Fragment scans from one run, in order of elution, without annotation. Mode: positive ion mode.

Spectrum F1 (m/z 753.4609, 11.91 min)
198.974=100%
753.468=50%
709.377=12%
216.985=12%
710.380=11%
711.385=11%
712.385=11%
475.235=8%
537.485=4%
619.517=4%

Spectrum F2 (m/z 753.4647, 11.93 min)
198.974=100%
753.467=59%
710.376=14%
711.379=12%
709.382=10%
712.383=7%
475.250=7%
619.532=6%
216.983=5%
537.490=5%
497.211=4%

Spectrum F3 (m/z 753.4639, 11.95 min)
198.974=100%
753.465=72%
619.511=16%
216.985=16%
709.372=15%
710.388=15%
537.497=13%
475.241=12%
711.372=12%
712.381=7%
137.062=6%
301.209=6%
461.220=6%
620.527=6%
511.251=6%
423.176=5%
279.131=4%
679.440=4%

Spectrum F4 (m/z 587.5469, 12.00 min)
587.547=100%
284.291=55%
285.299=15%
223.089=7%
255.048=5%
309.168=5%
107.065=5%
132.989=5%
163.079=5%
525.306=4%
225.101=4%
585.543=4%
239.088=4%
272.964=4%
241.042=4%
175.115=4%
297.071=4%
190.050=4%

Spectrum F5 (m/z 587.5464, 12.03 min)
587.546=100%
284.293=56%
285.291=23%
284.262=10%
385.134=9%
499.012=7%
197.077=7%
221.048=7%
252.970=6%
417.272=6%
223.092=6%
216.920=6%
415.186=6%
323.101=6%
148.962=6%
221.150=6%
158.958=5%
304.151=5%

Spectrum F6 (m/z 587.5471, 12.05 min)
587.546=100%
284.293=77%
285.296=17%
221.074=7%
395.121=6%
584.544=6%
339.181=6%
423.241=6%
313.139=5%
277.141=5%
229.072=5%
246.144=5%
187.106=5%
246.916=5%
284.971=5%
286.864=5%
225.105=5%
284.228=5%

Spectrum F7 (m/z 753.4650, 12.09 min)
198.974=100%
753.467=66%
216.986=12%
537.489=7%
497.229=6%
475.244=5%
199.981=4%
423.185=4%

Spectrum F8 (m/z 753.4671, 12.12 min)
198.974=100%
753.464=45%
216.983=13%
709.381=8%
301.210=6%
497.229=6%
537.484=6%
710.391=6%
711.387=5%
475.238=5%

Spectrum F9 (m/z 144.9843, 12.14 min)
121.969=100%
123.967=41%
122.976=12%
131.963=8%
133.961=7%
103.965=5%

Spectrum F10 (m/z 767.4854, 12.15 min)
198.975=100%
767.485=41%
216.986=18%
511.241=5%
551.515=5%
199.982=4%

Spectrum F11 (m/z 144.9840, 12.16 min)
121.968=100%
123.968=39%
131.965=12%
103.960=9%

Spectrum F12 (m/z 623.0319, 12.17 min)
540.005=100%
623.030=71%
477.988=50%
393.971=41%
558.016=34%
475.999=24%
415.972=22%
455.983=20%
413.981=18%
289.939=16%
541.003=14%
269.937=13%
331.949=12%
351.958=10%
290.928=9%
457.981=9%
311.948=8%
329.955=8%

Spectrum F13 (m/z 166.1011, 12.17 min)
124.089=100%
107.065=17%
126.075=12%
107.030=9%
121.080=8%
149.085=8%
120.079=8%
150.094=8%
110.025=7%
109.040=7%
166.098=7%
106.069=7%
138.079=6%
119.060=6%
97.074=6%
109.073=6%
108.068=5%

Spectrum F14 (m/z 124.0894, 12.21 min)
124.089=100%
107.066=11%
122.099=7%
109.080=3%
121.097=3%
110.062=2%

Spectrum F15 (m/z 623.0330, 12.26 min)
540.006=100%
623.035=90%
477.988=48%
558.015=41%
393.968=28%
475.995=22%
415.966=18%
541.011=15%
413.978=13%
331.950=13%
289.946=12%
455.989=10%
351.958=9%
349.964=8%
291.938=7%
333.952=7%
269.934=7%
245.937=7%

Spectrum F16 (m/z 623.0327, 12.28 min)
540.005=100%
623.031=91%
477.989=42%
558.015=33%
393.967=25%
413.977=25%
475.991=21%
455.988=18%
415.972=17%
331.951=13%
541.005=12%
290.926=10%
289.943=8%
351.960=7%
457.978=7%
478.982=7%
125.994=6%
559.027=6%

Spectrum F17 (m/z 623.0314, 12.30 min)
540.005=100%
623.030=91%
558.015=37%
477.990=37%
393.967=34%
455.988=31%
475.993=21%
413.974=19%
415.971=18%
331.952=12%
351.960=11%
541.005=10%
289.942=9%
457.982=8%
353.957=8%
395.967=7%
478.984=7%
245.938=7%

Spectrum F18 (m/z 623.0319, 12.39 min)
540.005=100%
623.032=90%
477.989=42%
558.018=34%
393.970=27%
475.993=26%
455.987=22%
413.975=16%
415.973=16%
331.953=15%
541.007=12%
351.957=10%
457.979=9%
289.942=8%
353.953=8%
395.965=7%
478.991=6%
559.019=6%

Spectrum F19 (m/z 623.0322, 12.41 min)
540.006=100%
623.031=90%
477.988=41%
558.018=36%
393.970=29%
475.992=26%
455.986=23%
415.970=16%
331.950=15%
413.976=14%
541.005=12%
351.957=9%
457.982=8%
289.940=7%
287.946=6%
395.965=6%
353.953=6%
559.019=6%

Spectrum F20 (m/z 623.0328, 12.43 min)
540.006=100%
623.032=89%
477.987=41%
558.016=29%
393.969=22%
475.992=21%
455.986=21%
413.975=17%
415.972=16%
331.951=15%
541.006=9%
351.958=9%
290.926=6%
457.984=6%
478.988=6%
373.962=5%
289.940=5%
125.994=5%

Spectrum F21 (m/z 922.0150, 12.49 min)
922.012=100%
622.034=12%
250.939=5%
789.959=5%
307.941=5%
759.542=5%
705.988=4%
751.859=4%
372.054=4%
147.082=4%
409.159=4%
565.984=4%
591.792=4%
695.954=4%
231.045=3%
820.363=3%
206.926=3%
739.661=3%

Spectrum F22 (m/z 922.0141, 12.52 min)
922.018=100%
622.025=10%
301.145=5%
705.978=5%
284.923=4%
177.983=4%
623.031=4%
540.018=4%
728.780=4%
790.997=3%
262.937=3%
694.977=3%
729.945=3%
771.507=3%
846.543=3%
208.102=3%
686.259=3%
262.995=3%

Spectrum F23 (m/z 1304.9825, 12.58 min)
701.964=100%
703.962=51%
683.959=35%
702.962=20%
711.960=17%
685.953=14%
582.013=14%
681.952=13%
602.022=9%
704.959=8%
713.953=6%
663.943=5%
684.951=5%

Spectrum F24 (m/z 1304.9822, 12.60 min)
701.963=100%
703.960=40%
683.955=31%
702.961=13%
685.949=11%
681.958=10%
711.959=10%
582.014=9%
602.022=8%
704.970=6%
713.960=5%
684.956=5%
663.943=5%

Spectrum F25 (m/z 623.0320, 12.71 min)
540.005=100%
623.032=85%
477.989=41%
558.016=35%
393.969=23%
475.993=22%
455.985=18%
413.974=17%
415.971=14%
331.951=12%
541.008=12%
351.958=9%
289.942=7%
287.947=6%
457.981=6%
353.955=5%
290.926=5%
329.956=5%

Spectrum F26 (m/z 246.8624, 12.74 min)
226.895=100%
215.902=26%
124.089=22%
210.924=13%
172.859=10%
165.115=10%
205.019=9%
198.901=9%
190.871=8%
214.904=8%
192.907=8%
219.931=7%
97.997=7%
191.006=7%
185.097=6%
170.872=6%
194.867=6%
171.864=6%

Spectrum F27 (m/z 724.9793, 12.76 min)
701.962=100%
703.961=44%
683.945=35%
681.960=23%
622.027=16%
582.022=14%
711.962=12%
602.023=11%
702.955=9%
683.997=9%
713.959=9%
724.973=9%
677.974=7%
686.952=7%
639.954=7%
266.907=7%
637.945=6%
685.935=6%

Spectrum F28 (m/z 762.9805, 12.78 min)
677.959=100%
602.025=92%
721.958=79%
695.980=69%
739.966=57%
540.002=28%
678.971=28%
598.015=26%
477.995=24%
622.026=19%
696.981=16%
693.974=16%
719.954=13%
691.954=13%
647.957=12%
722.955=11%
740.995=11%
617.954=11%

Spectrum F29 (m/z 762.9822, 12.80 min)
602.023=100%
677.971=84%
695.974=79%
721.952=54%
739.963=47%
540.010=45%
598.003=30%
647.957=19%
622.038=14%
603.037=14%
722.968=14%
740.973=12%
564.018=11%
457.976=11%
666.954=10%
705.985=10%
709.956=10%
517.990=10%

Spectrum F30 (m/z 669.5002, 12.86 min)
622.030=100%
602.020=17%
623.045=11%
621.955=8%
540.019=8%
649.019=7%

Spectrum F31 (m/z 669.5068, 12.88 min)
622.028=100%
540.012=16%
602.028=15%
623.040=13%
468.724=5%

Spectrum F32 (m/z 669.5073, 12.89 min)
622.030=100%
623.032=21%
540.007=15%
602.027=10%
621.967=9%
475.987=9%
393.958=8%
558.031=8%
455.998=6%
262.878=5%
630.284=5%
395.961=5%
623.085=5%
276.923=5%
539.822=5%
537.999=5%
167.019=4%
523.895=4%

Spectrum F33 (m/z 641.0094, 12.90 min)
602.030=100%
582.020=44%
493.742=29%
128.045=27%
641.001=26%
627.750=21%

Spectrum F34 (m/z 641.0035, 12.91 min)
602.025=100%
562.012=24%
640.995=22%
421.787=21%
622.027=19%
601.371=19%
603.035=18%
374.257=16%
637.982=16%
600.759=15%
539.998=12%
295.909=12%
294.863=12%
517.679=12%
551.803=12%
631.025=12%
503.727=11%

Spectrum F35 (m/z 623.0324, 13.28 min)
540.006=100%
623.032=89%
477.988=39%
558.016=34%
475.991=23%
393.969=22%
455.986=20%
413.976=14%
415.971=14%
331.954=12%
541.009=12%
351.958=10%
289.942=7%
457.983=6%
353.955=5%
287.947=5%
478.988=5%
395.968=5%

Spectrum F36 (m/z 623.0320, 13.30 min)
540.005=100%
623.031=89%
477.988=39%
558.016=36%
393.969=25%
475.992=24%
455.987=21%
413.975=17%
415.971=15%
331.952=12%
541.007=12%
351.958=9%
289.943=8%
457.982=7%
269.937=6%
329.955=5%
287.947=5%
353.953=5%

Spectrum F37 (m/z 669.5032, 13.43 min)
622.027=100%
602.018=27%
623.040=21%
520.008=8%
641.010=8%
603.015=8%
310.923=7%
539.993=7%
642.014=7%
455.984=7%
365.156=6%
291.928=6%
628.999=6%
358.694=5%

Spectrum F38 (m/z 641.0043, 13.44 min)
602.025=100%
603.031=24%
540.005=19%
582.007=18%
542.030=15%
602.966=14%
617.959=12%
619.964=12%
576.703=12%
455.982=11%

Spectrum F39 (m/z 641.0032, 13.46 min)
602.031=100%
582.023=22%
455.989=16%
603.039=15%
603.006=14%
641.005=11%
521.984=11%
436.992=11%
601.721=10%
441.014=10%
393.979=9%
396.942=9%
542.003=9%
289.936=9%
447.742=9%
517.956=8%
311.946=8%
348.982=8%

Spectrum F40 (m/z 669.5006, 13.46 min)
622.028=100%
602.019=38%
623.037=17%
540.000=16%
640.990=8%
659.989=8%
497.196=6%
287.939=6%
542.057=6%
393.971=5%
648.987=5%
624.042=5%
621.918=5%
309.950=5%
320.859=5%

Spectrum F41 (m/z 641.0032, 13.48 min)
602.021=100%
603.027=11%
540.020=10%
562.013=9%
638.977=8%
582.016=8%
601.944=7%
583.025=6%
393.906=6%
520.002=6%
554.931=6%
460.987=6%
551.771=5%
492.054=5%
637.949=5%

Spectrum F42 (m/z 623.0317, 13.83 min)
540.004=100%
623.031=96%
477.987=39%
558.015=36%
475.993=25%
393.970=24%
455.987=20%
415.971=17%
413.975=15%
331.953=14%
541.009=13%
351.958=10%
289.941=9%
457.981=7%
353.955=6%
478.983=6%
373.963=6%
395.964=5%

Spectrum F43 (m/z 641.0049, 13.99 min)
602.024=100%
603.030=17%
455.987=11%
582.003=8%
604.049=7%
499.190=7%
540.043=7%
434.871=6%
477.980=6%
460.987=5%
638.004=5%
325.095=5%
379.799=5%

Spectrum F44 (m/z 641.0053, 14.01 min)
602.023=100%
603.023=17%
637.973=9%
582.002=7%
352.918=7%
520.006=6%
410.953=6%
296.189=6%
581.940=5%
335.194=5%
623.987=5%
169.094=5%
517.996=4%
334.949=4%
449.853=4%
517.875=4%
264.946=4%
605.020=4%

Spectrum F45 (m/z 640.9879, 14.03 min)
602.010=100%
603.022=19%
581.996=17%
393.951=10%
455.978=10%
517.996=8%
338.947=8%
208.961=7%
640.981=7%
539.984=7%
145.959=7%
524.004=6%
329.956=5%

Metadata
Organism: Bacillus subtilis
Mass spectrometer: maXis
Run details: genotype: morphotype T; strain: EA-CB0015
Title: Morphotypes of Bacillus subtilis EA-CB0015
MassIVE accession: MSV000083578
